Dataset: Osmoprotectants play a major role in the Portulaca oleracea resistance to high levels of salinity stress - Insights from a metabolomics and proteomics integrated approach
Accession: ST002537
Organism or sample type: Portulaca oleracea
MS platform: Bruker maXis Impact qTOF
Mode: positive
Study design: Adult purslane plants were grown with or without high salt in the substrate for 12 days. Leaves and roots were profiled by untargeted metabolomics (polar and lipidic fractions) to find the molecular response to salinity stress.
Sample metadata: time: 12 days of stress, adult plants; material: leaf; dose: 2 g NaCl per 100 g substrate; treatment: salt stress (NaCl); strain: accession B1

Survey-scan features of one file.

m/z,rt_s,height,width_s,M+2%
723.018,962,8.6e2,6,-
808.739,962,2.2e3,34,-
767.062,962,1.5e3,4,-
822.588,962,1.1e3,15,-
1317.995,962,8.6e2,5,-
535.545,962,8.5e2,23,-
801.658,963,1.2e3,9,-
767.948,963,1.2e3,5,-
780.557,963,9.6e2,34,-
433.332,963,9.1e2,14,-
805.606,963,1.6e3,9,-
783.727,963,9.6e2,30,-
896.717,963,9.3e2,3,-
926.164,963,9.2e2,9,-
327.233,963,9.2e2,7,-
821.585,964,1.8e3,12,-
767.350,964,1.4e3,8,-
794.681,964,9.9e2,6,-
1313.042,964,9.0e2,11,-
766.430,964,8.2e2,4,-
808.696,964,1.5e3,5,-
766.953,964,1.0e3,3,-
720.191,964,9.2e2,12,-
396.373,964,8.0e2,4,-
874.967,964,8.0e2,3,-
800.657,965,2.0e3,11,-
778.234,965,9.2e2,4,-
791.587,965,2.2e3,12,-
822.676,965,1.3e3,14,-
468.390,965,1.2e3,19,-
1042.247,965,9.7e2,10,-
369.352,966,1.7e3,46,-
784.653,966,1.4e3,11,-
794.724,966,1.2e3,24,-
863.692,966,1.0e3,9,-
897.141,966,9.4e2,9,-
393.294,966,1.2e3,13,-
874.972,966,8.8e2,9,-
851.711,967,2.1e3,12,29
875.781,967,1.6e3,14,-
810.081,967,8.3e2,5,-
782.723,967,1.8e3,37,-
896.709,967,1.3e3,12,-
836.272,968,9.9e2,9,-
719.856,968,9.5e2,6,-
681.163,968,9.4e2,7,-
441.299,968,1.2e3,32,-
838.600,968,1.2e3,48,-
858.808,969,1.5e3,17,-
901.649,969,1.5e3,11,-
869.691,969,1.1e3,8,-
954.684,969,8.3e2,9,-
368.426,969,8.3e2,3,-
885.674,970,1.7e3,10,-
739.538,970,1.0e3,40,-
896.768,970,8.5e2,8,-
778.567,970,8.4e2,6,-
821.742,971,1.1e3,8,-
983.704,971,9.0e2,12,-
526.431,971,8.9e2,4,-
896.644,971,8.9e2,12,-
438.380,972,8.8e2,42,-
623.033,972,8.7e2,6,-
719.601,972,9.7e2,11,-
1042.810,973,1.4e3,36,-
925.663,973,1.0e3,37,-
523.864,973,8.6e2,17,-
414.431,973,8.4e2,6,-
816.927,973,1.1e3,20,-
681.493,973,1.1e3,23,-
868.121,973,9.8e2,10,-
399.399,974,1.4e3,25,-
702.625,974,1.3e3,25,-
683.655,974,1.3e3,12,-
430.244,974,9.6e2,11,-
293.175,975,1.4e3,18,-
700.843,975,8.6e2,6,-
378.900,975,8.1e2,4,-
410.387,975,1.7e3,50,-
708.667,975,1.2e3,40,-
780.559,975,1.0e3,22,-
710.682,975,8.2e2,7,-
839.101,975,8.0e2,21,-
718.599,976,1.9e3,20,-
829.669,976,8.6e2,13,-
722.702,976,8.1e2,9,-
682.652,976,2.0e3,39,-
817.260,976,1.0e3,6,-
580.604,976,8.2e2,4,-
835.942,976,8.0e2,5,-
809.579,977,1.2e3,46,-
491.837,977,1.0e3,8,-
537.561,978,9.5e2,15,-
505.854,978,9.4e2,29,-
835.758,978,1.4e3,17,-
729.596,978,8.4e2,15,-
306.894,979,1.2e3,32,-
664.463,979,1.0e3,37,-
433.332,979,9.8e2,10,-
731.609,979,1.0e3,5,-
